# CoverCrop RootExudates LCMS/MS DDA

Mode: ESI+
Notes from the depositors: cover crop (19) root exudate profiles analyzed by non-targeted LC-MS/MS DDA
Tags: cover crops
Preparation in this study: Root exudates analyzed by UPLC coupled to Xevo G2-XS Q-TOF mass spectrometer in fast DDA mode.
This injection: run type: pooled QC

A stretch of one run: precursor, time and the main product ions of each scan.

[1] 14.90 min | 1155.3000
#mz | int
764.1071 | 1.00
1115.4111 | 0.56
881.9530 | 0.51
799.0870 | 0.44

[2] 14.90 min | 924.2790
#mz | int
371.1049 | 1.00
429.0980 | 0.52
445.1290 | 0.33
355.0660 | 0.31
445.1122 | 0.30
446.1235 | 0.22
429.0798 | 0.17
297.0890 | 0.17
857.6929 | 0.14
504.1076 | 0.14

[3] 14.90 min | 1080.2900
#mz | int
927.9077 | 1.00
661.3156 | 0.74
756.0432 | 0.58

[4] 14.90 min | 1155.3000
#mz | int
1155.2931 | 1.00
1073.0127 | 0.11
782.7345 | 0.08
1113.9946 | 0.06
796.5918 | 0.05
957.1694 | 0.05

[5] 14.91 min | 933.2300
#mz | int
933.2303 | 1.00
567.2604 | 0.07
874.2105 | 0.05
887.9744 | 0.04
341.7921 | 0.04
784.3728 | 0.04
721.9305 | 0.03
641.6302 | 0.03
379.1173 | 0.03
295.1447 | 0.02

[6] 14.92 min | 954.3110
#mz | int
954.3155 | 1.00
648.4674 | 0.77
256.2044 | 0.68
603.3893 | 0.68
908.4749 | 0.61
376.0295 | 0.58
813.6108 | 0.53
355.0595 | 0.48
357.0605 | 0.44
448.1299 | 0.44

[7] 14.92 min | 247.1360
#mz | int
124.0873 | 1.00
148.0869 | 0.25
125.0917 | 0.14
83.0643 | 0.08
201.0467 | 0.07
165.1138 | 0.05
183.0414 | 0.03
177.1466 | 0.03
202.0492 | 0.03
107.0643 | 0.03

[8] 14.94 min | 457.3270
#mz | int
439.2093 | 1.00
302.9655 | 0.78
215.1387 | 0.75
339.8881 | 0.75
325.0676 | 0.69
439.2331 | 0.69
275.1181 | 0.66
161.0211 | 0.62

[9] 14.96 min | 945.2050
#mz | int
945.2023 | 1.00
366.2300 | 0.10
727.3754 | 0.05
341.9844 | 0.02
381.0744 | 0.02
700.5582 | 0.02

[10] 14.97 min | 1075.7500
#mz | int
704.8655 | 1.00
1026.3682 | 0.42
663.4267 | 0.35
708.4161 | 0.32
127.1173 | 0.30
519.1497 | 0.28
1040.9629 | 0.28
1056.4468 | 0.28
817.6078 | 0.25

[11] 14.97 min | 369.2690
#mz | int
369.2721 | 1.00
235.1340 | 0.42
327.9677 | 0.42
225.1123 | 0.39
94.0331 | 0.36
85.0642 | 0.32
266.9956 | 0.27
149.0901 | 0.26
221.1157 | 0.26
249.0818 | 0.26

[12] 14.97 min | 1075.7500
#mz | int
298.0819 | 1.00
301.0723 | 0.87
545.3232 | 0.61
647.0270 | 0.53
826.1565 | 0.53
858.9929 | 0.47

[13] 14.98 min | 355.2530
#mz | int
266.9931 | 1.00
147.0524 | 0.74
221.1155 | 0.59
221.1241 | 0.46
231.0562 | 0.35
122.0339 | 0.34
310.2344 | 0.34
117.0262 | 0.32
269.0748 | 0.32
126.9613 | 0.30

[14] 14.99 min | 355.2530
#mz | int
109.1121 | 1.00
271.2000 | 0.47
309.0787 | 0.42
272.1721 | 0.40
72.0823 | 0.25
87.0462 | 0.24
253.1102 | 0.24
73.0466 | 0.23
94.0446 | 0.23
148.0472 | 0.23

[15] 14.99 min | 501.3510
#mz | int
277.1649 | 1.00
491.9261 | 0.81
277.1523 | 0.72
460.9547 | 0.60
461.1846 | 0.60
277.1766 | 0.56
295.1784 | 0.56
285.0683 | 0.53
142.9529 | 0.47
455.2303 | 0.47

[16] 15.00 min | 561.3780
#mz | int
298.2606 | 1.00
561.3718 | 0.88
433.2249 | 0.33
83.0888 | 0.32
428.1853 | 0.30
335.0505 | 0.27
393.7540 | 0.27
425.1292 | 0.27
544.1995 | 0.27
550.7483 | 0.27

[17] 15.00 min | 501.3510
#mz | int
295.1752 | 1.00
135.0889 | 0.84
371.2232 | 0.61
417.2629 | 0.51
135.0805 | 0.47
147.0819 | 0.43
147.0594 | 0.39
245.0766 | 0.39
277.1619 | 0.39
399.0174 | 0.39

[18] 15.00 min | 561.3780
#mz | int
285.3380 | 1.00
226.0218 | 0.71
438.9510 | 0.62
301.2089 | 0.60
189.0671 | 0.48
355.1335 | 0.48
364.0403 | 0.45

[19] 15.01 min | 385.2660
#mz | int
290.1512 | 1.00
224.1004 | 0.88
251.0141 | 0.85
290.1895 | 0.79
155.8876 | 0.73
237.1032 | 0.73
256.2653 | 0.70
342.9392 | 0.67
303.0803 | 0.61
245.0740 | 0.55

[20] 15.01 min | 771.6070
#mz | int
771.6163 | 1.00
575.0469 | 0.13
515.3779 | 0.10
760.0023 | 0.09
309.2772 | 0.07
355.0756 | 0.07
525.3474 | 0.07
744.9907 | 0.07
490.3495 | 0.06
671.5317 | 0.06

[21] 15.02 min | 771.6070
#mz | int
771.6169 | 1.00
665.8912 | 0.05
422.9497 | 0.04
475.4154 | 0.04
697.9331 | 0.03
758.9713 | 0.03
184.9789 | 0.03
415.1473 | 0.03
749.4905 | 0.03
713.0214 | 0.03

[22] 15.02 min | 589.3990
#mz | int
500.2543 | 1.00
321.9717 | 0.78
197.1146 | 0.53
336.3524 | 0.53
422.9635 | 0.49
265.1624 | 0.43
476.9629 | 0.41
302.1714 | 0.37
477.2555 | 0.37

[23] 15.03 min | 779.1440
#mz | int
779.1500 | 1.00
274.9179 | 0.08
605.9666 | 0.05
477.2101 | 0.05
120.9817 | 0.04
430.8290 | 0.04
514.4374 | 0.04

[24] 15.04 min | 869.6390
#mz | int
439.0064 | 1.00
475.6642 | 0.68
705.2316 | 0.58
603.4359 | 0.53
693.9578 | 0.50
650.9962 | 0.47

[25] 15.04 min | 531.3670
#mz | int
531.3699 | 1.00
277.1096 | 0.07
428.9743 | 0.07
118.9672 | 0.06
303.2274 | 0.06
437.3024 | 0.06

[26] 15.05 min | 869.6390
#mz | int
869.6443 | 1.00
792.5573 | 0.06
809.7048 | 0.06
373.1499 | 0.05
273.1180 | 0.05
611.7209 | 0.04
778.5290 | 0.04
263.0201 | 0.03
321.9095 | 0.03
551.8852 | 0.03

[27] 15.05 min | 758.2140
#mz | int
281.0521 | 1.00
503.1062 | 0.40
429.0880 | 0.36
355.0696 | 0.22
282.0542 | 0.22
758.2214 | 0.22
221.0826 | 0.16
341.0192 | 0.16
504.1086 | 0.16
415.0386 | 0.15

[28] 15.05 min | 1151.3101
#mz | int
1151.3125 | 1.00
222.0881 | 0.09
357.0575 | 0.09
1116.2942 | 0.09
282.0562 | 0.08
329.0073 | 0.07
432.0956 | 0.07
1106.2272 | 0.07
949.6947 | 0.06
1037.6300 | 0.06

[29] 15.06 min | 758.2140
#mz | int
281.0517 | 1.00
503.1064 | 0.40
429.0899 | 0.36
355.0721 | 0.16
282.0515 | 0.13
504.1090 | 0.12
221.0826 | 0.10
415.0412 | 0.08
341.0183 | 0.08
430.0997 | 0.07

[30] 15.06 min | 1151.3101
#mz | int
1124.3066 | 1.00
587.1254 | 0.51
1013.9742 | 0.37
357.0671 | 0.33
223.9380 | 0.29
891.2191 | 0.29
430.0782 | 0.28
223.0592 | 0.27
430.1465 | 0.26
505.1123 | 0.23
